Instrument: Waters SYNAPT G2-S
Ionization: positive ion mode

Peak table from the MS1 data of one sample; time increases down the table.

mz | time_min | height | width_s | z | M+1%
116.053 | 10.73 | 1.7e2 | 21 | - | -
122.072 | 10.73 | 1.7e2 | 28 | - | -
265.141 | 10.73 | 1.6e2 | 28 | - | -
361.235 | 10.73 | 1.5e2 | 32 | - | -
745.592 | 10.79 | 5.4e2 | 64 | 1 | 62
164.119 | 10.79 | 4.8e2 | 127 | - | -
354.894 | 10.79 | 4.3e2 | 64 | - | -
289.125 | 10.79 | 4.2e2 | 51 | - | -
175.082 | 10.79 | 2.2e2 | 36 | - | -
123.100 | 10.79 | 2.1e2 | 52 | - | -
420.884 | 10.87 | 7.4e2 | 170 | - | -
199.095 | 10.87 | 3.6e2 | 63 | - | -
244.123 | 10.87 | 2.5e2 | 31 | - | -
772.610 | 10.87 | 2.4e2 | 47 | - | -
787.580 | 10.87 | 2.1e2 | 63 | - | -
168.114 | 10.87 | 2.0e2 | 31 | - | -
650.851 | 10.87 | 1.9e2 | 103 | - | -
210.086 | 10.87 | 1.9e2 | 83 | - | -
299.219 | 10.87 | 1.7e2 | 28 | - | -
106.066 | 10.87 | 1.4e2 | 39 | - | -
231.144 | 10.93 | 4.2e2 | 16 | - | -
702.855 | 10.93 | 3.9e2 | 55 | - | -
350.251 | 10.93 | 3.1e2 | 36 | - | -
167.118 | 10.93 | 3.1e2 | 44 | - | -
329.207 | 10.93 | 2.5e2 | 20 | - | -
126.086 | 10.93 | 2.3e2 | 47 | - | -
192.113 | 10.93 | 2.2e2 | 43 | - | -
180.067 | 10.93 | 2.1e2 | 111 | - | -
336.837 | 10.93 | 2.1e2 | 43 | - | -
214.133 | 10.93 | 2.0e2 | 23 | - | -
214.254 | 10.93 | 1.9e2 | 44 | - | -
582.400 | 10.98 | 1.1e3 | 15 | - | -
135.003 | 10.98 | 8.6e2 | 191 | - | -
579.924 | 10.98 | 5.6e2 | 15 | - | -
171.063 | 10.98 | 3.5e2 | 150 | - | -
422.881 | 10.98 | 3.0e2 | 151 | - | -
761.570 | 10.98 | 2.4e2 | 63 | - | -
287.086 | 10.98 | 2.1e2 | 67 | - | -
708.808 | 10.98 | 2.0e2 | 106 | - | -
295.150 | 10.98 | 1.8e2 | 44 | - | -
583.873 | 10.98 | 1.7e2 | 32 | - | -
682.806 | 10.98 | 1.5e2 | 34 | - | -
457.270 | 11.06 | 8.8e2 | 24 | - | -
151.125 | 11.06 | 3.8e2 | 44 | - | -
624.851 | 11.06 | 2.7e2 | 39 | - | -
127.087 | 11.06 | 2.7e2 | 67 | - | -
326.378 | 11.06 | 2.6e2 | 59 | - | -
236.170 | 11.06 | 2.6e2 | 28 | - | -
149.071 | 11.06 | 2.0e2 | 24 | - | -
277.177 | 11.06 | 1.9e2 | 28 | - | -
651.867 | 11.06 | 1.8e2 | 28 | - | -
173.108 | 11.06 | 1.3e2 | 24 | - | -
206.130 | 11.06 | 1.3e2 | 34 | - | -
355.279 | 11.12 | 4.1e2 | 28 | - | -
134.097 | 11.12 | 2.9e2 | 72 | - | -
556.861 | 11.12 | 2.7e2 | 36 | - | -
421.328 | 11.12 | 1.7e2 | 28 | - | -
166.119 | 11.12 | 1.6e2 | 32 | - | -
498.899 | 11.20 | 6.2e2 | 43 | - | -
180.114 | 11.20 | 3.6e2 | 68 | - | -
359.202 | 11.20 | 3.4e2 | 55 | - | -
304.300 | 11.20 | 3.2e2 | 135 | - | -
771.609 | 11.20 | 2.6e2 | 135 | - | -
179.127 | 11.20 | 1.9e2 | 24 | - | -
685.196 | 11.20 | 1.5e2 | 31 | - | -
273.094 | 11.25 | 5.4e2 | 167 | - | -
287.147 | 11.25 | 4.5e2 | 47 | - | -
608.945 | 11.25 | 3.9e2 | 28 | - | -
241.178 | 11.25 | 3.8e2 | 39 | - | -
166.135 | 11.25 | 2.6e2 | 28 | - | -
184.980 | 11.25 | 2.2e2 | 91 | - | -
162.129 | 11.25 | 2.0e2 | 75 | - | -
156.079 | 11.25 | 1.9e2 | 28 | - | -
136.113 | 11.33 | 8.6e2 | 238 | - | -
611.424 | 11.33 | 7.5e2 | 28 | - | -
446.886 | 11.33 | 5.7e2 | 131 | - | -
305.153 | 11.33 | 3.5e2 | 32 | - | -
175.087 | 11.33 | 3.4e2 | 43 | - | -
273.135 | 11.33 | 2.9e2 | 39 | - | -
582.860 | 11.33 | 2.8e2 | 43 | - | -
249.146 | 11.33 | 2.0e2 | 47 | - | -
221.113 | 11.33 | 1.9e2 | 28 | - | -
381.108 | 11.33 | 1.9e2 | 59 | - | -
168.081 | 11.33 | 1.6e2 | 43 | - | -
158.097 | 11.39 | 1.0e3 | 230 | - | -
317.120 | 11.39 | 7.1e2 | 150 | - | -
425.135 | 11.39 | 2.9e2 | 44 | - | -
234.894 | 11.39 | 2.8e2 | 114 | - | -
153.102 | 11.39 | 2.8e2 | 39 | - | -
349.183 | 11.39 | 2.7e2 | 60 | - | -
103.076 | 11.39 | 2.7e2 | 134 | - | -
231.145 | 11.39 | 2.7e2 | 31 | - | -
259.916 | 11.39 | 2.4e2 | 40 | - | -
207.099 | 11.39 | 2.4e2 | 23 | - | -
158.154 | 11.39 | 2.1e2 | 32 | - | -
152.107 | 11.39 | 2.0e2 | 119 | - | -
265.142 | 11.39 | 2.0e2 | 20 | - | -
264.929 | 11.39 | 1.8e2 | 32 | - | -
357.147 | 11.44 | 1.5e3 | 24 | 1 | 23
284.330 | 11.44 | 2.2e2 | 72 | - | -
703.546 | 11.44 | 1.8e2 | 39 | - | -
141.067 | 11.44 | 1.5e2 | 36 | - | -
166.109 | 11.52 | 4.1e2 | 114 | - | -
181.110 | 11.52 | 2.9e2 | 63 | - | -
310.912 | 11.52 | 2.7e2 | 72 | - | -
259.094 | 11.52 | 1.8e2 | 55 | - | -
229.068 | 11.52 | 1.8e2 | 40 | - | -
413.267 | 11.58 | 1.4e3 | 31 | - | -
640.442 | 11.58 | 1.1e3 | 11 | - | -
447.901 | 11.58 | 3.6e2 | 107 | - | -
279.157 | 11.58 | 2.9e2 | 39 | - | -
175.124 | 11.58 | 2.7e2 | 63 | - | -
299.111 | 11.58 | 2.6e2 | 36 | - | -
244.123 | 11.58 | 2.3e2 | 28 | - | -
184.113 | 11.58 | 2.2e2 | 32 | - | -
231.251 | 11.58 | 2.0e2 | 24 | - | -
263.162 | 11.58 | 2.0e2 | 44 | - | -
280.095 | 11.58 | 1.9e2 | 36 | - | -
321.204 | 11.58 | 1.5e2 | 40 | - | -
335.219 | 11.58 | 1.5e2 | 28 | - | -
273.095 | 11.66 | 5.6e2 | 114 | - | -
759.218 | 11.66 | 3.7e2 | 36 | - | -
329.229 | 11.66 | 3.5e2 | 114 | - | -
488.871 | 11.66 | 3.1e2 | 52 | - | -
379.914 | 11.66 | 3.1e2 | 103 | - | -
241.106 | 11.66 | 1.8e2 | 36 | - | -
339.157 | 11.66 | 1.6e2 | 20 | - | -
779.149 | 11.71 | 5.0e2 | 28 | 1 | 67
235.131 | 11.71 | 4.2e2 | 98 | - | -
758.216 | 11.71 | 4.2e2 | 31 | - | -
172.112 | 11.71 | 3.4e2 | 139 | - | -
168.114 | 11.71 | 3.3e2 | 36 | - | -
350.254 | 11.71 | 3.3e2 | 108 | - | -
175.130 | 11.71 | 3.3e2 | 32 | - | -
138.092 | 11.71 | 3.0e2 | 162 | - | -
225.110 | 11.71 | 2.8e2 | 67 | - | -
299.146 | 11.71 | 2.6e2 | 70 | - | -
153.115 | 11.71 | 2.6e2 | 55 | - | -
165.139 | 11.71 | 2.4e2 | 44 | - | -
614.818 | 11.71 | 1.9e2 | 23 | - | -
231.137 | 11.71 | 1.6e2 | 24 | - | -
352.897 | 11.79 | 1.1e3 | 188 | - | -
355.153 | 11.79 | 8.3e2 | 15 | - | -
760.223 | 11.79 | 3.4e2 | 24 | - | -
190.110 | 11.79 | 2.2e2 | 24 | - | -
124.076 | 11.79 | 1.8e2 | 55 | - | -
126.067 | 11.79 | 1.6e2 | 20 | - | -
469.330 | 11.85 | 4.1e2 | 20 | - | -
556.855 | 11.85 | 2.6e2 | 47 | - | -
232.170 | 11.85 | 2.4e2 | 39 | - | -
189.050 | 11.85 | 2.2e2 | 32 | - | -
773.617 | 11.85 | 2.2e2 | 44 | - | -
221.162 | 11.85 | 1.6e2 | 15 | - | -
230.140 | 11.91 | 8.2e2 | 28 | - | -
287.147 | 11.91 | 4.1e2 | 95 | - | -
257.100 | 11.91 | 3.2e2 | 64 | - | -
174.102 | 11.91 | 2.2e2 | 70 | - | -
669.462 | 11.98 | 5.3e2 | 20 | - | -
156.081 | 11.98 | 3.5e2 | 67 | - | -
359.203 | 11.98 | 2.8e2 | 28 | - | -
399.307 | 11.98 | 2.4e2 | 59 | - | -
177.139 | 11.98 | 2.2e2 | 83 | - | -
453.849 | 11.98 | 2.2e2 | 31 | - | -
221.075 | 11.98 | 1.8e2 | 28 | - | -
615.315 | 12.04 | 3.5e2 | 31 | - | -
262.181 | 12.04 | 2.7e2 | 59 | - | -
194.129 | 12.04 | 2.3e2 | 23 | - | -
342.869 | 12.04 | 2.2e2 | 24 | - | -
228.269 | 12.04 | 1.6e2 | 20 | - | -
631.111 | 12.12 | 1.5e3 | 20 | - | -
366.139 | 12.12 | 5.6e2 | 95 | - | -
643.998 | 12.12 | 5.5e2 | 23 | 3 | 86
571.990 | 12.12 | 3.0e2 | 16 | - | -
277.106 | 12.12 | 2.9e2 | 67 | - | -
389.249 | 12.12 | 2.6e2 | 36 | - | -
412.853 | 12.12 | 2.4e2 | 44 | - | -
638.048 | 12.12 | 2.4e2 | 23 | - | -
206.191 | 12.12 | 2.1e2 | 59 | - | -
610.021 | 12.18 | 1.0e3 | 28 | 3 | 60
614.649 | 12.18 | 9.7e2 | 20 | 3 | 84
658.677 | 12.18 | 7.5e2 | 16 | 3 | 66
594.026 | 12.18 | 7.5e2 | 15 | - | -
629.327 | 12.18 | 7.4e2 | 20 | 3 | 75
130.066 | 12.18 | 5.8e2 | 103 | - | -
571.317 | 12.18 | 5.3e2 | 28 | - | -
608.705 | 12.18 | 5.3e2 | 28 | - | -
150.128 | 12.18 | 4.8e2 | 59 | - | -
673.350 | 12.18 | 3.3e2 | 20 | - | -
269.135 | 12.18 | 2.5e2 | 36 | - | -
243.083 | 12.18 | 2.3e2 | 20 | - | -
580.672 | 12.25 | 1.2e3 | 16 | 3 | 107
599.975 | 12.25 | 9.9e2 | 15 | 3 | 85
595.345 | 12.25 | 9.2e2 | 23 | 3 | 136
163.098 | 12.25 | 7.3e2 | 80 | - | -
844.439 | 12.25 | 6.9e2 | 20 | 1 | 55
605.299 | 12.25 | 4.9e2 | 20 | 3 | 107
775.925 | 12.25 | 4.6e2 | 24 | - | -
619.972 | 12.25 | 4.3e2 | 28 | 3 | 150
734.873 | 12.25 | 4.2e2 | 24 | - | -
302.080 | 12.25 | 3.0e2 | 31 | - | -
